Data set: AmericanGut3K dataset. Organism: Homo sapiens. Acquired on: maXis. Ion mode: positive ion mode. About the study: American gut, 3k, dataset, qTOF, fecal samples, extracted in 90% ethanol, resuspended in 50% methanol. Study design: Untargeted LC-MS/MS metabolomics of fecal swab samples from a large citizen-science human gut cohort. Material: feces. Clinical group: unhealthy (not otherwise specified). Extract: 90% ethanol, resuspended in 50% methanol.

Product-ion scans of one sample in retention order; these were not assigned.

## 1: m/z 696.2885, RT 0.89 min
dominant [over 33%] | 477.177
intermediate [8 to 33%] | 478.179 276.078
minor [up to 8%] | 477.128 459.160 413.058 294.080 277.080 258.065 242.102

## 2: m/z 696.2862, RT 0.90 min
dominant [over 33%] | 477.174
intermediate [8 to 33%] | 460.172 459.163 276.075 258.064
minor [up to 8%] | 479.188 478.190 477.118 347.112 294.087

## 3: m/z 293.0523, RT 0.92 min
dominant [over 33%] | 265.059 177.043
intermediate [8 to 33%] | 291.033 276.081 247.044 246.976 221.071 195.056 178.046 133.015

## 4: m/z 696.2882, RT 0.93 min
dominant [over 33%] | 477.176 276.076
intermediate [8 to 33%] | 493.146 478.175 477.129 477.096 459.171 294.091 273.049 258.075

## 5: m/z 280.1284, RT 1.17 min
dominant [over 33%] | 136.076 116.069
intermediate [8 to 33%] | 280.127 219.100 197.002 180.077 110.011
minor [up to 8%] | 236.123 218.088 121.060

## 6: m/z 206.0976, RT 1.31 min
dominant [over 33%] | 188.070 146.059
intermediate [8 to 33%] | 194.999 189.076 159.087 147.069 144.080 143.072 130.062 118.065

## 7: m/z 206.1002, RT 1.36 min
dominant [over 33%] | 188.070 146.059
intermediate [8 to 33%] | 189.073 144.079 118.066
minor [up to 8%] | 159.092 143.076 142.064 132.079 130.064

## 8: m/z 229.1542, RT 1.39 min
dominant [over 33%] | 229.155
intermediate [8 to 33%] | 207.074 194.123 190.010 163.070 149.094 133.101 118.085 116.072
minor [up to 8%] | 193.119

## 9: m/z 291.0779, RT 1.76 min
dominant [over 33%] | 291.079 289.088
intermediate [8 to 33%] | 231.081 177.041
minor [up to 8%] | 239.084 221.064 165.057 163.029 145.017 133.014

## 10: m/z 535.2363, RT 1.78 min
dominant [over 33%] | 297.090
intermediate [8 to 33%] | 298.095 261.129

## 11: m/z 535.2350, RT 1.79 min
dominant [over 33%] | 297.092
intermediate [8 to 33%] | 298.093 261.129
minor [up to 8%] | 262.133

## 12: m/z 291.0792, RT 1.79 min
dominant [over 33%] | 291.081 289.088
intermediate [8 to 33%] | 251.078 221.065 133.016
minor [up to 8%] | 289.037 195.053 177.041 169.042 159.030

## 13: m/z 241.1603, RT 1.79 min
dominant [over 33%] | 134.087 133.086 90.061 89.059
intermediate [8 to 33%] | 239.151 196.126 178.115 177.114 107.070
minor [up to 8%] | 135.084

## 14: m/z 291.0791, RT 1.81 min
dominant [over 33%] | 291.079 289.089
minor [up to 8%] | 265.103 231.085 221.226 221.066 195.054 151.029 133.015

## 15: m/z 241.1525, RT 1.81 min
dominant [over 33%] | 134.090 89.059
intermediate [8 to 33%] | 195.117 133.084 107.068 90.062
minor [up to 8%] | 201.042 178.111 135.095 108.072

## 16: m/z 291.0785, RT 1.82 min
dominant [over 33%] | 291.079 289.089
intermediate [8 to 33%] | 233.068
minor [up to 8%] | 239.082 231.078 222.022 195.055 189.043 177.041 133.016

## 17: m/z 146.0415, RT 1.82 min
dominant [over 33%] | 146.041
intermediate [8 to 33%] | 133.027 126.042
minor [up to 8%] | 142.036 141.050 135.052 104.027 98.976 89.055 81.009

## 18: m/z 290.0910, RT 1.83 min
dominant [over 33%] | 290.092
intermediate [8 to 33%] | 233.067 231.081 221.069
minor [up to 8%] | 261.116 195.057 177.047 171.811 145.013 130.048

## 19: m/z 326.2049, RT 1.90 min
dominant [over 33%] | 182.079 164.068
intermediate [8 to 33%] | 326.205 309.082 262.096 213.120 183.146 183.084 165.075 136.074

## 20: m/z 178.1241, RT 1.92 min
dominant [over 33%] | 178.121
intermediate [8 to 33%] | 150.013 119.048 117.032
minor [up to 8%] | 172.951 83.976

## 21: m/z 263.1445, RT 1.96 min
dominant [over 33%] | 245.233 230.867 229.157 180.986 160.049 150.054 135.005 120.044 87.039 86.057

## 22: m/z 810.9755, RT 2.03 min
dominant [over 33%] | 608.227 188.091 170.082
intermediate [8 to 33%] | 704.726 626.272 487.473 189.096 168.063 146.082 138.054

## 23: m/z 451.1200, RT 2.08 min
dominant [over 33%] | 451.119
intermediate [8 to 33%] | 331.176 224.920 215.072 199.151
minor [up to 8%] | 358.085 261.058 201.041 195.065 137.079

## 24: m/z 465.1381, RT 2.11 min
dominant [over 33%] | 465.142
intermediate [8 to 33%] | 463.270 416.215 305.156 283.176 275.061 263.146 261.126 189.078
minor [up to 8%] | 288.872

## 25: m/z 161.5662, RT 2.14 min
dominant [over 33%] | 148.056 139.050
intermediate [8 to 33%] | 145.016 138.049 126.043 122.041 113.034 109.042
minor [up to 8%] | 149.066 95.024

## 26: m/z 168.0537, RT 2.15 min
dominant [over 33%] | 168.054
intermediate [8 to 33%] | 148.057 139.050 126.043
minor [up to 8%] | 163.028 155.051 150.997 113.033 100.028 91.023

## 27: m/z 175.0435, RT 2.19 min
dominant [over 33%] | 175.043 146.041
intermediate [8 to 33%] | 155.046
minor [up to 8%] | 160.017 133.038 133.015 132.976 126.042 124.027 87.978

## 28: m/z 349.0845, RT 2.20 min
dominant [over 33%] | 349.084
intermediate [8 to 33%] | 347.160 291.077 221.067 177.043
minor [up to 8%] | 306.050 233.067 153.023 124.990 83.016

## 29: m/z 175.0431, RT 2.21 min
dominant [over 33%] | 175.044
intermediate [8 to 33%] | 155.045 80.002
minor [up to 8%] | 146.045 141.957 118.064 113.966 100.989 86.975 79.050

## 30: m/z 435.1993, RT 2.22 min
dominant [over 33%] | 435.199
intermediate [8 to 33%] | 417.199 303.144 280.055 192.000 184.075 173.073 169.087 153.029 108.088

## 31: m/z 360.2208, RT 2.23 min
dominant [over 33%] | 360.222 307.172 219.124 131.068 87.044
intermediate [8 to 33%] | 323.167 201.108 177.112 173.081 129.053

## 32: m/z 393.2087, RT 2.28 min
dominant [over 33%] | 393.210
minor [up to 8%] | 391.196 331.172 324.951 315.013 282.952 259.030 226.084 182.083 160.094

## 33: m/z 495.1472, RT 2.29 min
dominant [over 33%] | 495.149
intermediate [8 to 33%] | 375.196
minor [up to 8%] | 468.933 448.750 422.404 415.193 337.022 327.064 252.080 195.064

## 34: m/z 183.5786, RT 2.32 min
dominant [over 33%] | 161.064 139.050 126.044
intermediate [8 to 33%] | 181.036 163.024 148.057 145.017
minor [up to 8%] | 159.969 135.049 130.051

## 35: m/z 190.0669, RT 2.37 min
dominant [over 33%] | 190.067
intermediate [8 to 33%] | 161.065 148.056 144.044 139.051 126.044
minor [up to 8%] | 163.027 162.064 128.038 111.137

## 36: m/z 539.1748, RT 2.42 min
dominant [over 33%] | 539.175
intermediate [8 to 33%] | 419.225
minor [up to 8%] | 536.299 441.245 439.248 437.239 420.235 377.144 243.086 232.024

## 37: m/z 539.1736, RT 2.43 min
dominant [over 33%] | 539.174
intermediate [8 to 33%] | 419.226
minor [up to 8%] | 537.222 439.237 438.238 437.234 420.224 419.092 400.134 133.097

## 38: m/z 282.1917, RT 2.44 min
dominant [over 33%] | 282.193 89.058
intermediate [8 to 33%] | 265.169 262.088 253.003 178.109 177.110 137.055 133.086 94.074

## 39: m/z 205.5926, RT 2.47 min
dominant [over 33%] | 183.078 161.065
intermediate [8 to 33%] | 189.043 181.038 163.025 152.061 145.016 139.051 126.042
minor [up to 8%] | 187.023

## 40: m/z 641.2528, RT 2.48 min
dominant [over 33%] | 371.227
intermediate [8 to 33%] | 372.231 271.031 177.112 156.011 133.085 89.058
minor [up to 8%] | 373.235 221.136

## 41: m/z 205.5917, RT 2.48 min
dominant [over 33%] | 183.078 161.064
intermediate [8 to 33%] | 189.042 181.038 163.027 148.056 145.016 126.044
minor [up to 8%] | 174.074 139.053

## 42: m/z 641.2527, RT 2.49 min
dominant [over 33%] | 371.227
intermediate [8 to 33%] | 372.230 271.031 177.110 156.010 133.085 89.059
minor [up to 8%] | 373.231

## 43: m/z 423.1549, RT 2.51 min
dominant [over 33%] | 423.156 421.168
intermediate [8 to 33%] | 363.162
minor [up to 8%] | 364.165 277.094 251.079 233.068 207.051

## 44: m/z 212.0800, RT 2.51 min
dominant [over 33%] | 212.080
intermediate [8 to 33%] | 183.076 161.063 139.051
minor [up to 8%] | 207.054 190.067 174.073 146.041 145.017 126.042

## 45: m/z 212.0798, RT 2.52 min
dominant [over 33%] | 212.080 183.078
intermediate [8 to 33%] | 161.064
minor [up to 8%] | 190.066 184.078 181.040 152.060 148.056 139.050 126.044

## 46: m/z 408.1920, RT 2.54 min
dominant [over 33%] | 408.191 349.182
minor [up to 8%] | 350.184

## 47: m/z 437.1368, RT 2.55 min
dominant [over 33%] | 437.138
intermediate [8 to 33%] | 435.222 379.126
minor [up to 8%] | 393.155 277.097 265.098 233.068 221.068 203.062 189.045

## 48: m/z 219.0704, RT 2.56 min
dominant [over 33%] | 219.070
intermediate [8 to 33%] | 190.064 168.053 146.037
minor [up to 8%] | 177.045 161.065 159.050 155.047 152.064 126.043

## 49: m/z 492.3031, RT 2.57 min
dominant [over 33%] | 492.300 439.250 87.041
intermediate [8 to 33%] | 474.286 455.252 371.231 371.211 175.095 133.083 89.058

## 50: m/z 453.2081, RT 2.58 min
dominant [over 33%] | 453.210
minor [up to 8%] | 451.214 382.194 343.066 324.103 259.087 227.099 205.093 195.121 147.111

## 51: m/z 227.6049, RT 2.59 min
dominant [over 33%] | 207.052 205.091 183.077 161.065
intermediate [8 to 33%] | 189.041 181.037 174.071 163.027 145.016 139.052

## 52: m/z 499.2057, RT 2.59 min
dominant [over 33%] | 453.199
intermediate [8 to 33%] | 497.257 454.202 409.172 277.094 251.078 233.067 207.053
minor [up to 8%] | 303.109 189.046

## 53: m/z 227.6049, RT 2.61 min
dominant [over 33%] | 207.053 205.090 183.077 163.027 161.064
intermediate [8 to 33%] | 189.041 181.036 174.070 145.017 139.052

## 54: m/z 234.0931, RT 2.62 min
dominant [over 33%] | 234.093
intermediate [8 to 33%] | 205.090 183.077 161.064 139.050
minor [up to 8%] | 207.053 181.037 163.026 152.059 146.038

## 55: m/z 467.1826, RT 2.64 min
dominant [over 33%] | 465.194
intermediate [8 to 33%] | 407.189
minor [up to 8%] | 408.191 349.183

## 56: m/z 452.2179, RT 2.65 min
dominant [over 33%] | 452.218 393.210
minor [up to 8%] | 394.215

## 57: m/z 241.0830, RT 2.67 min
dominant [over 33%] | 241.084
intermediate [8 to 33%] | 212.081 190.067 181.064 168.055 161.064 159.049 146.041 139.053
minor [up to 8%] | 155.045

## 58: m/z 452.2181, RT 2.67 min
dominant [over 33%] | 452.219 393.209
intermediate [8 to 33%] | 394.213
minor [up to 8%] | 450.251

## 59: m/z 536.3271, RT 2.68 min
dominant [over 33%] | 536.325 483.280
intermediate [8 to 33%] | 534.310 484.279 219.121 133.084 131.071 113.060 89.060 87.041

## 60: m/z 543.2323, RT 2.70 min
dominant [over 33%] | 497.226
intermediate [8 to 33%] | 541.284 498.229 251.079 233.069 207.054
minor [up to 8%] | 453.198 321.124 277.095 189.041

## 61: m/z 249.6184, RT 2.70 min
dominant [over 33%] | 227.104 207.053 205.090
intermediate [8 to 33%] | 233.070 189.044 183.078 163.029 161.063 145.016 139.051

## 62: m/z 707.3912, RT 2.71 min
dominant [over 33%] | 249.117
intermediate [8 to 33%] | 478.255
minor [up to 8%] | 478.755 250.120 227.105

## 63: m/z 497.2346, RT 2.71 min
dominant [over 33%] | 495.241
intermediate [8 to 33%] | 497.238 437.236
minor [up to 8%] | 438.238

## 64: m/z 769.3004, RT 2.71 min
dominant [over 33%] | 769.299 497.226
intermediate [8 to 33%] | 498.235 481.273 453.198 277.094 251.081 233.069 207.053
minor [up to 8%] | 347.138

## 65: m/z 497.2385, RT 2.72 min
dominant [over 33%] | 495.242
intermediate [8 to 33%] | 437.236
minor [up to 8%] | 497.240

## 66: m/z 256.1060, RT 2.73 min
dominant [over 33%] | 256.106
intermediate [8 to 33%] | 227.105 205.090 183.078 161.064
minor [up to 8%] | 207.051 196.085 168.054 148.057 146.041

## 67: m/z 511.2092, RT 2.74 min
dominant [over 33%] | 509.220
intermediate [8 to 33%] | 511.214 451.215
minor [up to 8%] | 452.218 393.211

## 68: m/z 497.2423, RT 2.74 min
dominant [over 33%] | 495.241
intermediate [8 to 33%] | 437.235
minor [up to 8%] | 497.242

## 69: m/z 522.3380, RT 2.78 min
dominant [over 33%] | 520.333 503.306 133.085 89.059
intermediate [8 to 33%] | 504.309 221.137 177.111
minor [up to 8%] | 522.338 505.312 271.130

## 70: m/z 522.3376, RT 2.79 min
dominant [over 33%] | 520.332 503.306 133.085 89.058
intermediate [8 to 33%] | 504.310 271.130 221.137 177.111
minor [up to 8%] | 522.337 505.310

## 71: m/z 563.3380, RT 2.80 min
dominant [over 33%] | 503.305
intermediate [8 to 33%] | 561.252 504.309 177.110 133.085 89.058
minor [up to 8%] | 505.309 353.212 131.070 87.043

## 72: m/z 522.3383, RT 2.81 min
dominant [over 33%] | 520.333 503.307 133.085 89.059
intermediate [8 to 33%] | 504.309 177.111
minor [up to 8%] | 522.339 505.312 265.164 221.138

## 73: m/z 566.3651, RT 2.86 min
dominant [over 33%] | 564.359 547.332 133.085 89.058
intermediate [8 to 33%] | 548.335 177.111
minor [up to 8%] | 566.365 549.337 293.143 221.138

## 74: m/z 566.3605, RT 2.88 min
dominant [over 33%] | 564.359 547.332 133.085 89.059
intermediate [8 to 33%] | 548.336 177.111
minor [up to 8%] | 566.365 549.338 293.143 221.137

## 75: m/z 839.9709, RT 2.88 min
dominant [over 33%] | 293.142
intermediate [8 to 33%] | 566.312
minor [up to 8%] | 567.808 566.810 321.121 294.142 271.125

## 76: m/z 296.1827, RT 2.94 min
dominant [over 33%] | 133.085 89.059
intermediate [8 to 33%] | 177.111 155.099 146.094 124.080 102.067 80.053
minor [up to 8%] | 178.113 134.089

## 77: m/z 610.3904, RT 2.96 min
dominant [over 33%] | 608.385 591.358
intermediate [8 to 33%] | 592.361 177.111 133.085 89.058
minor [up to 8%] | 610.390 593.365 221.137

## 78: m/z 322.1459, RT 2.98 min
dominant [over 33%] | 322.148 164.069
intermediate [8 to 33%] | 251.077 233.067 227.105 182.079 181.060 168.053 159.049 136.075

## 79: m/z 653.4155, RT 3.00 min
dominant [over 33%] | 653.415 635.385 133.085 89.059
intermediate [8 to 33%] | 636.388 221.137 177.111 87.042
minor [up to 8%] | 637.391 265.163

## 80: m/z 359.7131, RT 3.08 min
dominant [over 33%] | 351.200 188.103 177.111 166.089 133.085 89.058
intermediate [8 to 33%] | 337.171 232.130 210.117 144.076

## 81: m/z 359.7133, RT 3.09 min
dominant [over 33%] | 351.201 166.090 133.085 89.058
intermediate [8 to 33%] | 340.712 221.136 210.116 188.103 177.111 144.076

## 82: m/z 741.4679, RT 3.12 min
dominant [over 33%] | 741.467 723.438 133.085 89.059
intermediate [8 to 33%] | 724.443 177.112 87.043
minor [up to 8%] | 221.137 134.087 131.069

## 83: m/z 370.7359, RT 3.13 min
dominant [over 33%] | 177.111 133.085 89.059
intermediate [8 to 33%] | 362.222 243.153 221.138 199.125 155.099 124.080 102.066

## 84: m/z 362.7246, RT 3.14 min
dominant [over 33%] | 177.112 133.085 89.059
intermediate [8 to 33%] | 221.137 199.125 155.099 146.093 124.080 102.067 80.054

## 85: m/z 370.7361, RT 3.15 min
dominant [over 33%] | 177.112 133.085 89.059
intermediate [8 to 33%] | 362.223 243.151 221.138 199.124 155.099 124.080 102.066

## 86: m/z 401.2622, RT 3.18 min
dominant [over 33%] | 384.237 177.112 133.085 89.058
intermediate [8 to 33%] | 392.748 265.164 243.151 221.138 199.125 155.099

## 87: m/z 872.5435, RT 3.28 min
dominant [over 33%] | 872.544 133.085
intermediate [8 to 33%] | 855.519 177.110 89.058
minor [up to 8%] | 856.508 221.137 175.095 131.071 87.042

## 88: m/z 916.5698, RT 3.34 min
dominant [over 33%] | 916.572 133.084
intermediate [8 to 33%] | 899.543 177.110 89.058
minor [up to 8%] | 265.160 175.099 159.101 134.088 87.043

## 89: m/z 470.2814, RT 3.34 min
dominant [over 33%] | 177.111 133.085 89.058
intermediate [8 to 33%] | 461.770 461.267 450.777 450.277 221.138 188.102 166.089

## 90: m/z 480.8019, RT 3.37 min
dominant [over 33%] | 177.112 133.085 89.059
intermediate [8 to 33%] | 479.246 243.151 221.138 199.124 155.100 124.080 87.043

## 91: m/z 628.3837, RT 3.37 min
dominant [over 33%] | 622.350 620.372 619.875 611.861 611.360 133.086 89.059
intermediate [8 to 33%] | 622.849 620.874 612.368

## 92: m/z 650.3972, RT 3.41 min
dominant [over 33%] | 650.401 644.362 642.384 641.882 133.085 89.058
intermediate [8 to 33%] | 644.868 642.889 633.875 633.374

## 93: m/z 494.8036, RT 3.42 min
dominant [over 33%] | 221.137 177.112 133.085 89.058
intermediate [8 to 33%] | 199.125 155.099 131.070 124.080 102.067 87.042

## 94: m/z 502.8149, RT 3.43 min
dominant [over 33%] | 221.138 177.111 133.085 89.059
intermediate [8 to 33%] | 265.163 243.151 199.126 155.099 124.079 87.042

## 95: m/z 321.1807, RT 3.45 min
dominant [over 33%] | 321.181 303.171 196.096 178.085 168.101 150.091 136.075
intermediate [8 to 33%] | 275.175 126.090 108.079

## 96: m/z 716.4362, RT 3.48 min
dominant [over 33%] | 716.438 710.904 710.401 708.925 708.424 707.927 133.085 89.058
intermediate [8 to 33%] | 699.917 177.114

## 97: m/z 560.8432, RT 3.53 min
dominant [over 33%] | 221.139 177.112 133.084 89.058
intermediate [8 to 33%] | 265.163 243.151 199.125 155.098 124.080 87.043

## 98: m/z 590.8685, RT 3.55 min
dominant [over 33%] | 177.110 133.085 89.058
intermediate [8 to 33%] | 589.313 243.155 221.137 199.125 188.102 124.081 87.042

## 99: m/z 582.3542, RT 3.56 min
dominant [over 33%] | 221.138 177.112 133.085 89.058
intermediate [8 to 33%] | 580.347 575.847 571.339 199.126 155.099 87.042

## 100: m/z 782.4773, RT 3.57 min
dominant [over 33%] | 782.478 774.956 774.458 773.963 301.182 177.112 133.085 89.058 87.043
intermediate [8 to 33%] | 776.444

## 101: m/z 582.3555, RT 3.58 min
dominant [over 33%] | 177.111 133.085 89.058
intermediate [8 to 33%] | 579.845 265.162 243.151 221.139 199.123 155.100 80.053

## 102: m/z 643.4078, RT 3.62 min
dominant [over 33%] | 643.409 635.397 634.895 133.085 89.058
intermediate [8 to 33%] | 637.876 637.372 635.895 221.137 177.111

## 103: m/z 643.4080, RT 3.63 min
dominant [over 33%] | 643.406 635.393 634.896 177.112 133.085 89.058
intermediate [8 to 33%] | 637.371 221.138 124.081 87.041

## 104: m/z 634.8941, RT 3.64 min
dominant [over 33%] | 177.112 133.085 89.059
intermediate [8 to 33%] | 634.897 295.688 265.167 243.155 221.135 117.087 87.042

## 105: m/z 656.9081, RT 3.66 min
dominant [over 33%] | 177.111 133.085 89.060
intermediate [8 to 33%] | 656.910 655.351 648.907 265.167 243.149 221.140 175.096

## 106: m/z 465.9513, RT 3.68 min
dominant [over 33%] | 221.137 177.111 133.085 89.058
intermediate [8 to 33%] | 210.116 199.123 188.103 155.098 144.075 124.081

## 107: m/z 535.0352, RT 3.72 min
dominant [over 33%] | 535.037 348.974 302.988
intermediate [8 to 33%] | 319.990 303.994 201.960 188.074 183.949 177.114 133.086

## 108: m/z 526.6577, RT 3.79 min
dominant [over 33%] | 177.112 133.085 89.058
intermediate [8 to 33%] | 265.165 221.139 210.115 199.127 155.098 102.066 80.054

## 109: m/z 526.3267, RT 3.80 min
dominant [over 33%] | 177.112 133.085 89.058
intermediate [8 to 33%] | 243.149 221.137 199.126 155.098 146.093 124.079 80.053

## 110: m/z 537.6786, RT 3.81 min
dominant [over 33%] | 177.111 133.085 89.059
intermediate [8 to 33%] | 526.996 243.153 221.137 199.123 155.099 124.079 102.068

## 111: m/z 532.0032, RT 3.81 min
dominant [over 33%] | 177.112 133.085 89.058
intermediate [8 to 33%] | 221.138 210.118 199.124 175.092 155.099 102.066 80.054

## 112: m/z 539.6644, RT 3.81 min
dominant [over 33%] | 177.112 133.085 89.058
intermediate [8 to 33%] | 265.164 221.140 215.126 178.115 155.100 124.081 102.066

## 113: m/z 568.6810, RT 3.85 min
dominant [over 33%] | 177.112 133.086 89.058
intermediate [8 to 33%] | 254.140 243.151 221.137 199.126 155.099 124.080 102.067

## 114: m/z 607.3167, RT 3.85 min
dominant [over 33%] | 358.178 303.131 257.128 180.100 133.087 89.058
intermediate [8 to 33%] | 604.380 482.249 317.147 181.102

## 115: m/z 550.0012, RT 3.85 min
dominant [over 33%] | 177.111 155.099 133.086 89.058
intermediate [8 to 33%] | 547.358 243.150 221.138 124.079 102.066 80.053

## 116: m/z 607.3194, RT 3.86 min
dominant [over 33%] | 607.327 303.135 257.129 180.102
intermediate [8 to 33%] | 605.299 482.218 304.140 285.123 89.058
minor [up to 8%] | 301.150

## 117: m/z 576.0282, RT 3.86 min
dominant [over 33%] | 221.139 177.112 133.085 89.057
intermediate [8 to 33%] | 254.149 199.124 155.099 124.080 115.081 87.041

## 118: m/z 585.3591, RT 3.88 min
dominant [over 33%] | 177.111 133.084 89.059
intermediate [8 to 33%] | 577.686 265.166 243.151 221.135 215.125 199.125 166.092
